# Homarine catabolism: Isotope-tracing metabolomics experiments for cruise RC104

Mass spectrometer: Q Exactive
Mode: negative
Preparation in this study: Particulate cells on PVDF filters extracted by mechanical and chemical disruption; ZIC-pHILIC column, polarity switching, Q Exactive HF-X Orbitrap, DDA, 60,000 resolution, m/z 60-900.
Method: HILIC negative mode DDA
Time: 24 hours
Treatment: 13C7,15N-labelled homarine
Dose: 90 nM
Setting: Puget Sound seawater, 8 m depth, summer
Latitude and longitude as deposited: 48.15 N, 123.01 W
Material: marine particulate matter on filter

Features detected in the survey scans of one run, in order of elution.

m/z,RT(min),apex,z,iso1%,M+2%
189.0773,10.10,4.4e4,-,-,-
158.9080,10.10,4.0e4,-,-,-
116.0242,10.10,3.7e4,-,-,-
113.0344,10.10,3.3e4,-,-,-
172.0620,10.10,3.3e4,-,-,-
133.0397,10.10,3.1e4,-,-,-
66.0085,10.10,2.9e4,-,-,-
152.0456,10.10,2.6e4,-,-,-
156.0558,10.10,2.3e4,-,-,-
184.0621,10.10,2.1e4,-,-,-
133.0589,10.10,2.1e4,-,-,-
150.0299,10.10,2.1e4,-,-,-
107.0368,10.10,2.1e4,-,-,-
120.0192,10.10,2.0e4,-,-,-
121.9429,10.10,2.0e4,-,-,-
142.0401,10.10,1.9e4,-,-,-
164.0456,10.10,1.8e4,-,-,-
110.0429,10.10,1.7e4,-,-,-
104.0242,10.10,1.6e4,-,-,-
159.9524,10.10,1.6e4,-,-,-
61.0039,10.10,1.5e4,-,-,-
179.0558,10.10,1.5e4,-,-,-
94.0286,10.10,1.4e4,-,-,-
214.0811,10.12,1.1e5,-,-,-
61.1150,10.12,9.4e4,-,-,-
118.8894,10.12,4.1e4,-,-,-
286.9119,10.12,3.7e4,-,-,-
143.0451,10.12,3.4e4,-,-,-
211.2793,10.12,3.3e4,-,-,-
268.9760,10.12,2.6e4,-,-,-
188.0920,10.12,2.2e4,-,-,-
242.1033,10.12,2.2e4,-,-,-
258.1822,10.12,1.6e4,-,-,-
150.0550,10.12,1.6e4,-,-,-
275.0772,10.12,1.4e4,-,-,-
312.9083,10.14,9.1e4,-,-,-
330.9188,10.14,7.8e4,1,34,45
161.8414,10.14,4.9e4,-,-,-
258.9210,10.14,4.2e4,-,-,-
130.9562,10.14,3.3e4,-,-,-
288.9089,10.14,2.0e4,-,-,-
336.8982,10.14,1.6e4,-,-,-
247.0820,10.14,1.5e4,-,-,-
256.9940,10.14,1.5e4,-,-,-
110.0235,10.14,1.4e4,-,-,-
131.0352,10.16,9.4e4,-,-,-
90.0085,10.16,3.9e4,-,-,-
329.9226,10.16,3.0e4,-,-,-
65.9973,10.16,2.9e4,-,-,-
311.9119,10.16,2.4e4,-,-,-
160.0507,10.16,2.1e4,-,-,-
170.9960,10.16,1.8e4,-,-,-
293.1144,10.16,1.6e4,-,-,-
133.0508,10.18,6.4e4,-,-,-
93.0082,10.18,5.5e4,-,-,-
119.9458,10.18,5.4e4,-,-,-
68.0129,10.18,4.5e4,-,-,-
157.0510,10.18,4.2e4,-,-,-
209.9336,10.18,2.7e4,-,-,-
328.1684,10.18,2.2e4,-,-,-
254.9384,10.18,1.9e4,-,-,-
212.9599,10.18,1.9e4,-,-,-
346.8910,10.18,1.9e4,-,-,-
223.0285,10.18,1.9e4,-,-,-
216.0985,10.20,7.3e4,-,-,-
230.9142,10.20,2.5e4,-,-,-
174.8280,10.20,2.5e4,-,-,-
121.0283,10.20,2.3e4,-,-,-
123.0188,10.20,2.2e4,-,-,-
196.0740,10.20,2.0e4,-,-,-
84.0191,10.20,1.8e4,-,-,-
61.0365,10.20,1.8e4,-,-,-
204.9856,10.20,1.7e4,-,-,-
165.0904,10.20,1.4e4,-,-,-
116.0027,10.22,5.9e4,-,-,-
95.9748,10.22,5.5e4,-,-,-
259.1298,10.22,5.5e4,-,-,-
175.0716,10.22,4.9e4,-,-,-
314.9053,10.22,3.1e4,-,-,-
214.9366,10.22,2.7e4,-,-,-
187.0606,10.22,2.6e4,-,-,-
168.0327,10.22,2.4e4,-,-,-
205.0825,10.22,2.2e4,-,-,-
96.9508,10.22,1.4e4,-,-,-
210.9312,10.24,6.3e4,-,-,-
131.0352,10.24,5.5e4,-,-,-
156.9900,10.24,5.2e4,-,-,-
71.0126,10.24,3.2e4,-,-,-
228.9172,10.24,2.8e4,-,-,-
172.9570,10.24,2.4e4,-,-,-
119.0239,10.24,2.1e4,-,-,-
169.0974,10.24,1.4e4,-,-,-
110.0347,10.27,5.1e4,-,-,-
212.9393,10.27,4.6e4,-,-,-
176.9750,10.27,2.1e4,-,-,-
239.1398,10.27,1.9e4,-,-,-
225.0255,10.27,1.8e4,-,-,-
160.0605,10.29,4.6e4,-,-,-
276.9316,10.29,1.6e4,-,-,-
163.0270,10.31,6.0e4,-,-,-
117.9998,10.31,5.2e4,-,-,-
165.0241,10.31,2.7e4,-,-,-
159.0666,10.31,2.6e4,-,-,-
246.1093,10.31,2.0e4,-,-,-
132.9532,10.31,1.4e4,-,-,-
211.2794,10.33,2.6e4,-,-,-
118.0035,10.33,1.9e4,-,-,-
130.8965,10.33,1.7e4,-,-,-
76.9867,10.33,1.5e4,-,-,-
61.1150,10.35,7.6e4,-,-,-
246.0570,10.35,6.5e4,-,-,-
69.0081,10.35,2.1e4,-,-,-
119.9968,10.35,1.4e4,-,-,-
110.8978,10.37,3.7e4,-,-,-
99.0075,10.37,1.6e4,-,-,-
234.1344,10.37,1.4e4,-,-,-
198.9537,10.40,5.5e4,-,-,-
232.9243,10.40,2.2e4,-,-,-
272.1084,10.40,2.1e4,-,-,-
308.0851,10.42,2.2e4,-,-,-
196.0642,10.42,1.8e4,-,-,-
270.1113,10.43,4.6e4,-,-,-
252.9414,10.43,3.4e4,-,-,-
306.0879,10.43,2.4e4,-,-,-
286.8799,10.43,2.3e4,-,-,-
144.9689,10.48,2.4e4,-,-,-
171.0767,10.48,1.8e4,-,-,-
61.0008,10.50,1.1e5,-,-,-
125.9452,10.50,2.3e4,-,-,-
202.0827,10.50,1.7e4,-,-,-
248.0513,10.52,1.1e5,1,18,-
142.9719,10.52,6.1e4,-,-,-
157.0509,10.52,1.9e4,-,-,-
108.9186,10.52,1.6e4,-,-,-
123.9481,10.55,3.4e4,-,-,-
119.0338,10.55,2.1e4,-,-,-
193.9784,10.55,2.0e4,-,-,-
106.9215,10.55,2.0e4,-,-,-
406.9996,10.55,1.8e4,-,-,-
185.9488,10.57,1.6e4,-,-,-
87.9714,10.59,9.7e4,-,-,-
89.9684,10.59,5.5e4,-,-,-
184.0067,10.59,4.2e4,-,-,-
131.0339,10.59,3.5e4,-,-,-
169.0062,10.59,1.5e4,-,-,-
140.9748,10.61,5.8e4,-,-,-
195.9755,10.61,2.5e4,-,-,-
96.7223,10.61,2.0e4,-,-,-
148.8628,10.63,1.0e5,-,-,-
247.0401,10.63,2.3e4,-,-,-
61.9780,10.63,1.6e4,-,-,-
150.8596,10.63,1.5e4,-,-,-
112.9844,10.65,8.3e4,-,-,-
61.1149,10.65,7.4e4,-,-,-
172.0065,10.65,1.6e4,-,-,-
239.1398,10.65,1.4e4,-,-,-
292.0700,10.68,4.2e4,-,-,-
105.0181,10.68,2.9e4,-,-,-
211.2793,10.68,2.1e4,-,-,-
174.8274,10.68,1.8e4,-,-,-
316.0885,10.68,1.5e4,-,-,-
95.9845,10.68,1.4e4,-,-,-
219.0450,10.70,5.7e4,-,-,-
131.0351,10.70,4.2e4,-,-,-
250.0486,10.70,4.1e4,-,-,-
163.0617,10.70,3.7e4,-,-,-
171.0668,10.70,3.0e4,-,-,-
96.9866,10.70,2.3e4,-,-,-
291.0737,10.70,2.1e4,-,-,-
76.9577,10.70,1.8e4,-,-,-
173.0812,10.70,1.7e4,-,-,-
138.0660,10.70,1.4e4,-,-,-
148.8628,10.72,1.1e5,-,-,-
217.0480,10.72,1.1e5,-,-,-
181.0710,10.72,2.3e4,-,-,-
173.0924,10.72,1.5e4,-,-,-
157.0510,10.74,3.0e4,-,-,-
171.0034,10.74,1.8e4,-,-,-
148.0632,10.74,1.8e4,-,-,-
144.0557,10.74,1.5e4,-,-,-
197.9725,10.74,1.3e4,-,-,-
164.0378,10.75,6.5e4,-,-,-
198.9537,10.75,4.0e4,-,-,-
96.9588,10.75,3.2e4,-,-,-
96.7224,10.75,1.8e4,-,-,-
212.1326,10.75,1.6e4,-,-,-
143.0339,10.75,1.4e4,-,-,-
117.9998,10.78,5.7e4,-,-,-
100.9698,10.78,3.9e4,-,-,-
63.9913,10.80,5.0e4,-,-,-
116.0341,10.80,3.0e4,-,-,-
66.0085,10.80,2.3e4,-,-,-
94.9557,10.80,2.2e4,-,-,-
202.0827,10.80,1.6e4,-,-,-
129.0182,10.82,1.1e5,-,-,-
61.1147,10.82,5.0e4,-,-,-
152.9948,10.82,3.1e4,-,-,-
167.0202,10.82,3.0e4,-,-,-
207.0294,10.82,1.4e4,-,-,-
128.0342,10.84,4.3e4,-,-,-
